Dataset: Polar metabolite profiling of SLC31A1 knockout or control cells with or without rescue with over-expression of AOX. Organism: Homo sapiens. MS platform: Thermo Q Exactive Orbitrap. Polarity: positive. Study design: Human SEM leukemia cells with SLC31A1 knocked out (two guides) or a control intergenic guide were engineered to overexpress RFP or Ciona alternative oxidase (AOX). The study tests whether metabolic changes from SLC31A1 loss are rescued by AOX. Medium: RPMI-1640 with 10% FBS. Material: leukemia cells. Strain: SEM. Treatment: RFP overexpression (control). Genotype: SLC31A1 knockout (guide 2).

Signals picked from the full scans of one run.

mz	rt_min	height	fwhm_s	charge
191.105	7.29	5.3e5	12	-
256.093	7.32	6.2e6	21	1
145.100	7.32	2.1e6	15	-
262.092	7.32	1.2e6	25	-
127.076	7.32	5.7e5	16	-
225.072	7.32	4.6e5	61	-
189.087	7.34	2.2e6	16	1
171.076	7.34	1.0e6	16	1
230.027	7.37	4.6e5	70	1
206.102	7.39	1.1e6	19	1
234.097	7.52	5.2e5	97	1
162.113	7.57	6.7e6	15	1
156.029	7.57	5.9e5	20	1
274.103	7.62	2.0e6	40	1
146.118	7.64	2.6e6	15	1
252.108	7.69	8.2e5	54	-
329.061	7.69	6.5e5	14	1
248.076	7.69	5.8e5	46	1
375.091	7.72	8.4e5	19	1
120.066	7.84	9.6e6	45	-
203.066	7.84	7.1e6	13	1
185.056	7.84	2.6e6	12	1
175.108	7.84	1.4e6	13	1
167.045	7.84	1.1e6	12	1
137.035	7.84	8.1e5	13	1
243.047	7.84	5.7e5	18	-
166.053	7.87	4.2e6	10	1
214.071	7.87	2.1e6	15	1
198.089	7.87	6.0e5	12	-
216.050	7.87	4.3e5	15	-
185.092	7.92	3.7e6	6	1
249.108	7.92	2.5e6	30	1
247.092	7.92	2.5e6	13	1
265.103	7.92	1.0e6	6	-
306.129	7.92	7.1e5	15	1
171.113	7.92	7.1e5	261	-
292.114	7.92	5.8e5	6	-
172.067	7.92	5.4e5	15	-
319.004	7.92	4.6e5	16	-
354.082	7.92	4.5e5	9	-
